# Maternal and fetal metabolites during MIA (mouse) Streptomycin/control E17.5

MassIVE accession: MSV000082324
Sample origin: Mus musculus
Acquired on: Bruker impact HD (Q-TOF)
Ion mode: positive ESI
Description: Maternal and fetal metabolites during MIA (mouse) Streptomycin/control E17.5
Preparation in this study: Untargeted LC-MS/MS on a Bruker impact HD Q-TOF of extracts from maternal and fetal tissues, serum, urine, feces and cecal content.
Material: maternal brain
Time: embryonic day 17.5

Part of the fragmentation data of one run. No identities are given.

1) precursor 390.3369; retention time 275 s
(79.055,235) | (105.070,195) | (119.088,167) | (151.076,110) | (159.124,132) |
(175.034,146) | (184.076,153) | (329.023,107) | (335.217,139) | (354.997,110) |
(355.045,110) | (368.989,117) | (371.932,135) | (390.338,999)

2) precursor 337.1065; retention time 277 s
(80.949,120) | (83.087,115) | (151.104,142) | (161.133,138) | (183.003,133) |
(186.012,124) | (246.883,142) | (280.923,120) | (281.132,151) | (313.265,120) |
(319.283,142) | (335.129,435) | (335.221,266) | (337.110,999)

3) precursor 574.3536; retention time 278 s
(88.022,46) | (136.060,55) | (281.238,72) | (298.261,46) | (324.274,706) |
(325.278,115) | (427.304,599) | (428.306,138) | (429.306,48) | (481.317,41) |
(489.504,40) | (499.319,75) | (571.341,42) | (574.352,999)

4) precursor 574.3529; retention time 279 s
(137.048,38) | (142.051,48) | (184.078,43) | (264.276,53) | (298.258,103) |
(324.275,765) | (325.279,226) | (326.270,48) | (427.300,781) | (428.306,156) |
(429.306,64) | (481.306,51) | (499.323,43) | (574.354,999)

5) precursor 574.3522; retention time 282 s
(130.049,58) | (136.062,87) | (302.144,79) | (324.275,954) | (325.272,159) |
(342.281,97) | (427.300,652) | (428.300,180) | (482.320,61) | (526.506,81) |
(532.889,67) | (557.330,81) | (572.424,135) | (574.354,999)

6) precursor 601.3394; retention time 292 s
(155.012,113) | (173.019,71) | (261.031,34) | (263.320,27) | (267.269,51) |
(317.072,34) | (341.307,999) | (342.312,140) | (421.280,56) | (430.319,27) |
(565.312,71) | (583.276,33) | (583.335,170) | (584.334,32)

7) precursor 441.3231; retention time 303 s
(85.098,80) | (89.059,168) | (104.109,67) | (121.065,96) | (133.090,209) |
(165.092,129) | (177.117,91) | (209.116,126) | (247.212,177) | (291.230,84) |
(315.183,999) | (316.185,86) | (357.191,67) | (441.319,639)

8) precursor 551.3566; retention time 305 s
(86.098,12) | (125.000,12) | (184.074,141) | (186.079,10) | (244.133,11) |
(367.325,18) | (399.775,18) | (408.767,12) | (489.284,10) | (531.384,16) |
(548.299,20) | (548.363,21) | (548.411,29) | (551.356,999)

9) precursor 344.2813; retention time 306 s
(106.051,522) | (159.118,230) | (173.133,159) | (255.211,75) | (283.227,106) |
(283.266,871) | (284.270,159) | (301.221,277) | (302.155,75) | (304.220,79) |
(314.714,77) | (326.276,94) | (342.338,999) | (344.277,559)

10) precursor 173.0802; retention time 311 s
(82.024,82) | (84.962,106) | (137.944,86) | (154.962,102) | (160.006,94) |
(167.950,49) | (173.080,999)

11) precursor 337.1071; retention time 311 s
(118.092,88) | (128.990,91) | (135.075,84) | (151.097,88) | (164.996,140) |
(184.994,137) | (292.236,77) | (295.834,112) | (296.899,81) | (302.223,109) |
(316.922,67) | (331.928,81) | (332.226,84) | (337.104,999)

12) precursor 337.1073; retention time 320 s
(135.082,107) | (198.921,107) | (221.987,124) | (228.999,164) | (232.183,133) |
(241.995,129) | (250.128,155) | (270.032,204) | (280.224,231) | (291.286,111) |
(297.186,93) | (298.982,80) | (334.894,102) | (337.108,999)

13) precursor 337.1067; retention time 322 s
(95.088,83) | (182.795,119) | (187.019,147) | (194.903,115) | (197.120,90) |
(208.024,119) | (230.958,90) | (258.999,205) | (270.005,119) | (291.987,140) |
(316.961,119) | (319.286,90) | (335.203,402) | (337.110,999)

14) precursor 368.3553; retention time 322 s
(106.049,228) | (135.121,63) | (145.100,63) | (149.129,65) | (171.117,67) |
(197.034,67) | (213.989,67) | (237.150,82) | (274.189,65) | (304.847,65) |
(309.279,759) | (310.287,114) | (352.253,69) | (368.352,999)

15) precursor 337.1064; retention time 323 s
(99.122,216) | (115.040,134) | (191.076,156) | (195.137,147) | (205.199,143) |
(229.046,160) | (258.126,160) | (263.013,199) | (293.231,134) | (296.905,134) |
(317.116,164) | (319.282,177) | (335.176,147) | (337.104,999)

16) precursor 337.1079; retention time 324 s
(81.058,111) | (84.092,137) | (233.080,93) | (264.022,93) | (274.972,133) |
(290.021,101) | (291.874,115) | (296.330,93) | (297.926,97) | (303.057,97) |
(319.241,126) | (332.203,90) | (335.223,93) | (337.109,999)

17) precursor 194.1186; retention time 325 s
(98.986,75) | (132.007,92) | (134.993,64) | (135.046,274) | (136.029,39) |
(138.070,71) | (165.001,85) | (173.084,96) | (177.030,92) | (184.019,117) |
(194.116,999)

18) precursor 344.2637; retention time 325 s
(83.088,89) | (163.072,118) | (187.232,108) | (196.091,111) | (211.148,127) |
(240.272,108) | (283.265,318) | (292.214,105) | (298.254,105) | (305.246,134) |
(311.022,121) | (320.984,99) | (342.338,290) | (344.266,999)

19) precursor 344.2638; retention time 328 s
(81.070,120) | (83.085,125) | (123.121,106) | (174.955,75) | (184.946,61) |
(240.213,73) | (240.270,183) | (255.213,68) | (283.265,82) | (287.012,63) |
(298.263,120) | (327.236,75) | (342.355,63) | (344.262,999)

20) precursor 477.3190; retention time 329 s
(137.067,64) | (151.010,64) | (166.017,75) | (175.095,64) | (339.230,62) |
(372.969,79) | (380.930,64) | (385.244,73) | (432.797,66) | (446.311,71) |
(448.420,77) | (455.209,62) | (475.307,116) | (477.320,999)

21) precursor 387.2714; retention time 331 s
(79.020,413) | (84.049,413) | (87.026,310) | (145.020,298) | (238.978,425) |
(284.252,838) | (309.125,344) | (313.202,999) | (329.011,321) | (329.961,310) |
(331.215,379) | (338.990,367) | (340.270,367) | (384.233,321)

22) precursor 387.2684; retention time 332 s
(109.105,33) | (241.209,65) | (267.215,42) | (284.245,159) | (285.249,34) |
(303.136,63) | (314.207,37) | (331.222,135) | (369.178,37) | (370.248,43) |
(381.191,36) | (385.247,63) | (385.295,54) | (387.270,999)

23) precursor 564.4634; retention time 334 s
(132.047,77) | (179.050,63) | (230.944,67) | (265.145,83) | (270.278,161) |
(321.211,161) | (407.226,91) | (410.027,67) | (411.185,79) | (438.184,95) |
(485.275,63) | (561.442,71) | (562.457,105) | (564.464,999)

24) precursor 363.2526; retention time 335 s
(135.056,185) | (187.047,117) | (235.007,108) | (269.123,162) | (279.872,108) |
(291.990,140) | (301.299,175) | (301.832,130) | (318.976,166) | (332.946,171) |
(340.959,140) | (343.251,117) | (353.100,144) | (363.250,999)

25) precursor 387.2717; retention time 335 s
(94.031,111) | (184.067,123) | (220.952,143) | (223.065,135) | (226.253,237) |
(238.255,262) | (265.185,168) | (269.217,131) | (284.258,459) | (331.218,299) |
(350.105,123) | (385.270,328) | (385.744,131) | (387.269,999)

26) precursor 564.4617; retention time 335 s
(130.055,72) | (270.278,320) | (321.208,169) | (345.037,79) | (383.282,84) |
(388.977,79) | (396.011,92) | (433.250,84) | (447.212,77) | (448.964,82) |
(520.561,117) | (547.451,79) | (561.340,146) | (564.463,999)

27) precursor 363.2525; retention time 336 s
(133.076,110) | (228.988,107) | (241.035,107) | (251.110,82) | (295.973,88) |
(311.980,95) | (315.248,79) | (324.264,117) | (325.898,72) | (336.067,91) |
(344.920,98) | (361.176,79) | (361.328,88) | (363.254,999)

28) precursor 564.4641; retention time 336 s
(168.963,62) | (270.275,244) | (279.888,58) | (357.241,71) | (404.891,75) |
(421.196,64) | (478.336,98) | (487.175,73) | (500.968,71) | (508.004,64) |
(522.293,62) | (561.421,113) | (562.457,71) | (564.464,999)

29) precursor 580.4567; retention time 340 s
(270.283,431) | (271.285,209) | (330.087,59) | (367.198,53) | (371.087,37) |
(387.239,38) | (419.480,40) | (425.277,37) | (487.240,55) | (490.314,47) |
(493.391,36) | (536.959,38) | (562.441,62) | (580.460,999)

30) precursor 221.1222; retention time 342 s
(131.003,107) | (133.105,140) | (135.119,47) | (143.060,47) | (149.005,54) |
(157.015,80) | (167.005,54) | (175.088,116) | (177.076,83) | (181.939,57) |
(185.025,83) | (198.980,64) | (201.013,52) | (221.122,999)

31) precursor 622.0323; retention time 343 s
(135.012,26) | (184.076,56) | (274.085,42) | (316.941,25) | (329.962,26) |
(348.094,25) | (349.971,41) | (455.992,58) | (539.985,27) | (587.469,34) |
(609.187,36) | (619.444,272) | (620.435,84) | (622.033,999)

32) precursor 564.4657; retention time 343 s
(91.056,24) | (130.131,26) | (175.109,30) | (224.986,24) | (247.938,31) |
(270.281,237) | (271.284,42) | (321.209,105) | (322.209,59) | (341.008,24) |
(502.271,35) | (546.445,29) | (562.444,40) | (564.466,999)

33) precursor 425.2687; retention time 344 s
(113.000,38) | (142.059,43) | (207.995,48) | (220.923,37) | (303.706,52) |
(327.941,41) | (339.223,61) | (355.208,50) | (362.220,39) | (385.898,43) |
(395.072,48) | (422.759,61) | (423.768,43) | (425.267,999)

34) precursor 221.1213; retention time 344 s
(117.072,83) | (132.905,73) | (149.016,80) | (167.021,156) | (173.137,76) |
(179.110,133) | (191.095,46) | (193.025,106) | (193.049,73) | (193.192,80) |
(194.017,116) | (194.106,46) | (196.993,139) | (221.120,999)

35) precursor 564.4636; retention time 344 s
(192.108,27) | (198.873,26) | (209.087,27) | (265.143,30) | (270.281,262) |
(271.284,29) | (321.213,39) | (322.210,27) | (367.199,26) | (382.260,39) |
(501.819,32) | (546.439,38) | (562.333,31) | (564.464,999)

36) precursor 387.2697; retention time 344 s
(111.122,78) | (141.075,76) | (185.023,74) | (226.256,220) | (241.199,72) |
(244.012,74) | (246.957,66) | (284.247,282) | (285.260,168) | (331.216,156) |
(349.239,70) | (359.196,76) | (385.267,74) | (387.274,999)

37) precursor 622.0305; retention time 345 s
(138.097,36) | (184.074,111) | (264.271,34) | (331.955,39) | (395.966,39) |
(413.988,39) | (493.241,35) | (523.280,40) | (540.003,111) | (558.019,49) |
(619.441,293) | (620.451,132) | (620.528,37) | (622.029,999)

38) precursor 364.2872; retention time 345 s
(99.115,85) | (147.051,111) | (202.985,82) | (205.124,127) | (250.119,114) |
(251.119,98) | (254.111,127) | (265.088,75) | (282.113,88) | (289.162,85) |
(325.938,75) | (327.659,75) | (345.701,140) | (364.287,999)

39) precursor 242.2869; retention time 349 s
(85.106,999) | (127.077,500) | (131.087,562) | (170.976,562) | (174.099,843) |
(187.030,374) | (205.196,593) | (218.029,655) | (219.954,843) | (221.114,780) |
(231.092,968)

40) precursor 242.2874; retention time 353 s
(85.101,54) | (143.991,34) | (177.997,123) | (184.950,97) | (200.013,80) |
(218.216,54) | (219.057,54) | (224.123,88) | (235.067,51) | (242.285,999)

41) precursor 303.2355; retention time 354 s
(96.089,110) | (107.085,90) | (109.102,84) | (119.090,87) | (135.119,90) |
(147.081,100) | (153.094,94) | (193.022,90) | (201.169,104) | (206.107,110) |
(242.250,107) | (244.994,97) | (250.880,110) | (303.231,999)

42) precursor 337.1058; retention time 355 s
(123.035,145) | (177.007,114) | (185.993,206) | (207.137,110) | (268.178,136) |
(276.141,114) | (277.975,101) | (289.100,110) | (292.997,127) | (303.139,131) |
(303.247,140) | (319.276,184) | (334.982,145) | (337.110,999)

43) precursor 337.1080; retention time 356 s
(97.027,172) | (107.028,156) | (155.936,109) | (210.898,90) | (228.973,86) |
(237.075,74) | (247.241,117) | (265.258,94) | (288.866,66) | (303.052,98) |
(331.046,101) | (335.126,78) | (335.226,129) | (337.106,999)

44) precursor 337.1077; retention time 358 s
(135.002,64) | (167.025,100) | (189.135,73) | (204.972,85) | (265.251,82) |
(265.947,118) | (283.039,106) | (285.181,79) | (305.086,100) | (317.189,76) |
(318.143,115) | (335.107,73) | (335.256,160) | (337.109,999)

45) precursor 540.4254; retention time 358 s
(135.119,24) | (154.066,40) | (169.085,106) | (270.280,503) | (288.286,26) |
(386.297,37) | (395.782,25) | (417.318,31) | (424.755,27) | (426.317,47) |
(507.493,35) | (510.226,30) | (522.412,31) | (540.427,999)

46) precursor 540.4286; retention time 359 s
(169.087,40) | (170.092,26) | (182.033,21) | (241.985,16) | (270.281,315) |
(271.290,48) | (288.309,21) | (297.170,36) | (344.956,23) | (447.052,21) |
(507.480,26) | (510.009,23) | (529.016,16) | (540.429,999)

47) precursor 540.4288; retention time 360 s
(151.082,27) | (169.089,138) | (241.107,34) | (270.282,534) | (271.285,120) |
(290.309,29) | (340.227,28) | (443.330,40) | (484.019,27) | (494.764,49) |
(498.499,44) | (507.372,29) | (537.359,32) | (540.427,999)

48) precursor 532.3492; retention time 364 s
(136.062,999) | (137.063,116) | (214.946,65) | (267.274,217) | (291.855,78) |
(292.987,67) | (306.028,94) | (352.960,74) | (397.298,105) | (399.324,78) |
(419.245,67) | (455.263,67) | (489.326,72) | (532.354,291)

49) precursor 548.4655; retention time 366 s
(184.089,48) | (219.176,294) | (220.182,70) | (270.279,303) | (356.992,50) |
(390.937,50) | (404.780,43) | (431.075,51) | (478.334,72) | (486.124,69) |
(504.347,70) | (545.138,47) | (546.453,70) | (548.470,999)

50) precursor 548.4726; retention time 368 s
(203.114,43) | (203.145,85) | (204.150,41) | (219.176,390) | (270.280,127) |
(271.282,80) | (340.223,50) | (364.246,53) | (511.866,43) | (536.980,45) |
(538.006,58) | (546.410,41) | (546.461,55) | (548.470,999)

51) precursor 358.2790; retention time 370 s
(85.100,128) | (111.120,159) | (142.086,97) | (251.930,93) | (267.923,117) |
(271.007,105) | (274.969,136) | (275.008,97) | (299.151,132) | (312.270,148) |
(315.192,105) | (338.271,109) | (343.214,132) | (358.279,999)

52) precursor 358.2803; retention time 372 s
(87.028,116) | (95.086,104) | (120.009,101) | (139.148,127) | (151.007,93) |
(254.293,157) | (257.083,119) | (269.232,157) | (296.252,97) | (325.091,104) |
(333.305,160) | (347.119,97) | (348.956,101) | (358.277,999)

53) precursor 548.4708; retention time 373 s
(104.108,21) | (184.075,78) | (203.144,33) | (219.177,341) | (220.178,54) |
(270.281,351) | (271.284,88) | (288.288,30) | (406.009,18) | (441.150,16) |
(492.416,17) | (526.531,21) | (546.446,40) | (548.468,999)

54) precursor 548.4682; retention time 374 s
(124.995,18) | (166.946,19) | (184.072,28) | (203.146,74) | (219.149,26) |
(219.176,305) | (220.179,60) | (259.169,18) | (269.769,20) | (270.282,262) |
(271.283,62) | (288.287,25) | (546.460,36) | (548.469,999)

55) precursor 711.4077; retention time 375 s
(106.047,29) | (113.110,33) | (151.039,31) | (199.061,43) | (220.188,33) |
(250.097,30) | (264.278,37) | (443.245,44) | (511.017,29) | (595.972,33) |
(652.297,30) | (655.348,46) | (667.418,35) | (711.406,999)

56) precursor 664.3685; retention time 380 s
(112.019,139) | (130.053,115) | (177.031,244) | (187.146,118) | (190.002,110) |
(190.997,102) | (332.201,99) | (432.302,185) | (522.287,102) | (535.336,214) |
(536.322,142) | (589.333,214) | (618.464,126) | (664.364,999)

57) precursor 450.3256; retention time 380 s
(138.023,913) | (209.074,107) | (228.912,111) | (239.048,141) | (268.878,111) |
(279.953,120) | (297.145,116) | (317.988,111) | (383.000,111) | (390.279,120) |
(400.268,116) | (403.969,120) | (447.285,111) | (450.326,999)

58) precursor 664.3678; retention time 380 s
(125.136,99) | (129.068,80) | (130.051,67) | (177.038,107) | (190.003,72) |
(191.001,90) | (231.044,81) | (432.308,86) | (504.355,68) | (535.336,371) |
(536.327,104) | (589.304,80) | (589.355,129) | (664.368,999)

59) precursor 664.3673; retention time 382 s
(177.033,167) | (189.997,110) | (337.108,180) | (345.051,114) | (353.265,167) |
(432.297,244) | (433.307,157) | (463.035,120) | (535.254,160) | (535.315,294) |
(535.574,144) | (536.335,104) | (589.337,147) | (664.369,999)

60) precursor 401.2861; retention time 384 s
(162.025,180) | (217.823,204) | (232.151,143) | (240.271,153) | (313.203,287) |
(321.201,194) | (331.217,217) | (339.219,791) | (357.235,597) | (370.002,143) |
(371.250,240) | (387.769,157) | (399.776,185) | (401.287,999)

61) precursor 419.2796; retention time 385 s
(155.921,85) | (180.956,82) | (193.073,79) | (211.105,92) | (283.781,82) |
(311.194,101) | (317.093,95) | (339.221,104) | (350.935,89) | (392.936,82) |
(399.769,174) | (402.380,111) | (409.278,199) | (419.275,999)

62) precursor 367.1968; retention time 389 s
(137.026,59) | (145.857,78) | (147.107,63) | (154.081,59) | (184.074,89) |
(203.038,65) | (227.059,134) | (237.082,85) | (274.176,72) | (310.342,59) |
(311.310,93) | (365.136,117) | (365.271,186) | (367.194,999)

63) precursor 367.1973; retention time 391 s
(181.056,64) | (185.080,96) | (223.050,59) | (258.097,77) | (280.830,66) |
(281.191,59) | (284.092,66) | (309.289,61) | (323.882,64) | (329.251,171) |
(365.139,103) | (365.219,61) | (365.270,329) | (367.196,999)

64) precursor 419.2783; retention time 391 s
(149.132,35) | (177.061,35) | (237.967,40) | (255.066,36) | (255.766,42) |
(328.801,44) | (329.258,40) | (340.223,35) | (382.177,44) | (399.779,139) |
(400.265,46) | (408.739,35) | (408.773,104) | (419.278,999)

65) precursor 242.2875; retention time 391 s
(85.103,111) | (93.069,111) | (128.062,106) | (135.992,90) | (153.023,90) |
(153.130,102) | (171.024,143) | (240.141,151) | (242.285,999)

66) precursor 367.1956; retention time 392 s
(131.019,70) | (134.999,78) | (187.041,70) | (189.048,67) | (215.973,72) |
(223.155,83) | (233.071,89) | (274.114,158) | (282.181,70) | (293.189,81) |
(324.255,89) | (365.140,199) | (365.269,902) | (367.197,999)

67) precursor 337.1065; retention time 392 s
(83.060,117) | (153.127,84) | (169.160,113) | (186.897,71) | (189.045,117) |
(193.210,121) | (250.010,79) | (263.067,92) | (268.960,125) | (270.247,75) |
(295.106,159) | (314.990,92) | (331.218,71) | (337.105,999)

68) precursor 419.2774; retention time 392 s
(149.023,38) | (224.997,37) | (240.257,38) | (243.071,37) | (313.202,36) |
(331.212,62) | (339.225,128) | (340.212,57) | (343.227,52) | (365.234,38) |
(399.766,146) | (400.778,57) | (409.279,42) | (419.280,999)

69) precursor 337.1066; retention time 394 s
(97.102,121) | (131.089,141) | (156.147,126) | (162.063,141) | (197.078,136) |
(221.030,194) | (239.190,126) | (250.886,155) | (256.942,126) | (279.177,179) |
(281.193,160) | (329.093,155) | (335.184,184) | (337.106,999)

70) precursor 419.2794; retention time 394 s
(181.111,79) | (184.074,86) | (226.089,79) | (239.132,55) | (286.108,59) |
(311.186,51) | (331.227,64) | (340.054,62) | (343.197,121) | (357.235,90) |
(359.157,61) | (361.208,112) | (362.215,62) | (419.279,999)

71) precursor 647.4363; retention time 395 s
(211.066,30) | (343.196,999) | (344.201,204) | (345.197,29) | (346.197,22) |
(361.206,611) | (362.209,132) | (384.221,36) | (647.435,49)

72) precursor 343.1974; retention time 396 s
(81.072,59) | (105.038,37) | (165.060,53) | (181.126,36) | (183.036,65) |
(190.090,36) | (193.092,35) | (194.055,43) | (281.239,40) | (305.240,68) |
(333.186,36) | (341.194,39) | (341.271,43) | (343.198,999)

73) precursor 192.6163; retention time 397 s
(81.070,353) | (96.088,119) | (117.039,123) | (137.057,250) | (143.055,131) |
(155.078,115) | (158.072,127) | (161.011,119) | (171.096,166) | (178.093,115) |
(181.006,119) | (181.064,123) | (181.106,999) | (190.115,456)

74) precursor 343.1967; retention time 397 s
(149.132,70) | (162.833,55) | (201.049,64) | (240.068,47) | (257.118,45) |
(259.210,64) | (259.243,49) | (275.108,49) | (283.266,104) | (300.223,50) |
(305.250,107) | (341.206,65) | (341.230,47) | (343.195,999)

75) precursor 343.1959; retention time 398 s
(97.101,48) | (117.053,48) | (126.056,54) | (162.980,48) | (175.149,58) |
(211.066,46) | (254.956,58) | (306.244,50) | (309.307,48) | (317.185,77) |
(324.232,61) | (325.130,60) | (341.267,79) | (343.196,999)

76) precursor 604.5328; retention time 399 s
(111.129,88) | (119.087,92) | (133.106,111) | (135.116,206) | (163.146,118) |
(255.210,183) | (283.243,189) | (343.198,103) | (367.336,999) | (368.343,214) |
(369.349,130) | (385.344,470) | (386.353,262) | (387.359,143)

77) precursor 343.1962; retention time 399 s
(105.070,78) | (111.082,94) | (119.088,76) | (123.119,83) | (149.090,76) |
(163.069,86) | (173.062,83) | (210.067,76) | (213.187,83) | (223.071,76) |
(258.123,76) | (271.098,81) | (305.248,107) | (343.195,999)

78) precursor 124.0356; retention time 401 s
(80.052,726) | (88.113,999) | (106.036,969)

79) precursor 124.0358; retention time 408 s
(84.963,630) | (96.042,608) | (109.041,478) | (115.966,999) | (117.850,239)

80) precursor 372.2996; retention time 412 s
(81.075,128) | (83.086,125) | (95.085,115) | (164.864,109) | (217.095,84) |
(240.273,84) | (268.298,103) | (311.293,156) | (333.036,87) | (333.248,115) |
(342.708,115) | (370.327,106) | (370.367,225) | (372.294,999)

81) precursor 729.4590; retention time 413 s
(163.115,88) | (184.075,999) | (259.172,88) | (267.127,38) | (323.192,60) |
(395.205,96) | (487.204,39) | (527.300,86) | (543.257,67) | (561.279,85) |
(599.320,154) | (600.329,35) | (617.328,108) | (618.332,52)

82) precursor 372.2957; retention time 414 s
(97.104,144) | (124.088,106) | (165.948,95) | (241.048,98) | (245.270,106) |
(249.272,125) | (268.301,314) | (268.971,87) | (280.060,91) | (311.291,163) |
(326.104,114) | (326.293,435) | (353.006,91) | (372.294,999)

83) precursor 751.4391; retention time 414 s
(184.077,116) | (228.936,41) | (264.197,39) | (337.044,40) | (346.078,36) |
(574.702,38) | (606.549,57) | (711.950,51) | (737.349,37) | (747.504,48) |
(747.616,38) | (748.611,50) | (749.420,47) | (751.439,999)

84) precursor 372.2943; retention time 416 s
(101.009,106) | (102.023,74) | (105.067,89) | (125.094,66) | (133.972,66) |
(185.914,69) | (268.302,298) | (326.277,189) | (335.257,63) | (350.145,77) |
(351.386,86) | (352.324,60) | (368.790,83) | (372.293,999)

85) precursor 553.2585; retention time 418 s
(216.063,36) | (248.920,39) | (301.118,36) | (321.014,42) | (357.236,39) |
(403.112,34) | (419.187,64) | (457.214,34) | (457.776,34) | (483.489,36) |
(527.393,36) | (537.492,37) | (541.543,36) | (553.258,999)

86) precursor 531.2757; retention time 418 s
(112.075,68) | (119.086,999) | (120.091,66) | (133.067,121) | (237.163,82) |
(244.068,66) | (263.130,207) | (338.127,62) | (361.662,60) | (397.198,113) |
(399.785,64) | (435.220,62) | (501.727,70) | (531.275,291)

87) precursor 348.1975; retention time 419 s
(124.996,109) | (193.034,85) | (203.143,207) | (219.176,715) | (220.151,67) |
(220.181,432) | (245.122,85) | (259.170,81) | (281.144,75) | (317.145,227) |
(335.116,89) | (335.154,571) | (346.147,67) | (348.196,999)

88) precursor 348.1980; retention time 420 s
(127.007,35) | (203.146,180) | (219.176,997) | (220.182,135) | (234.076,33) |
(245.117,70) | (263.140,41) | (297.100,41) | (309.130,33) | (317.142,59) |
(320.145,35) | (335.154,363) | (336.159,87) | (348.198,999)

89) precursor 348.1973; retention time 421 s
(136.061,35) | (161.012,41) | (203.144,74) | (219.145,41) | (219.176,699) |
(220.180,68) | (259.172,45) | (281.147,39) | (297.105,58) | (317.144,86) |
(327.192,41) | (335.155,316) | (336.155,59) | (348.198,999)

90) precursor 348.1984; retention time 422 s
(101.062,32) | (110.975,35) | (111.119,34) | (127.009,73) | (136.063,52) |
(203.148,77) | (219.177,759) | (220.178,111) | (317.145,61) | (327.182,59) |
(335.153,210) | (336.149,62) | (339.142,36) | (348.196,999)

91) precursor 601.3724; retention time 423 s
(104.109,137) | (149.057,270) | (163.113,431) | (219.174,145) | (267.126,999) |
(283.269,145) | (323.188,931) | (324.188,145) | (401.287,133) | (433.190,395) |
(471.232,218) | (489.249,383) | (527.298,367) | (558.334,145)
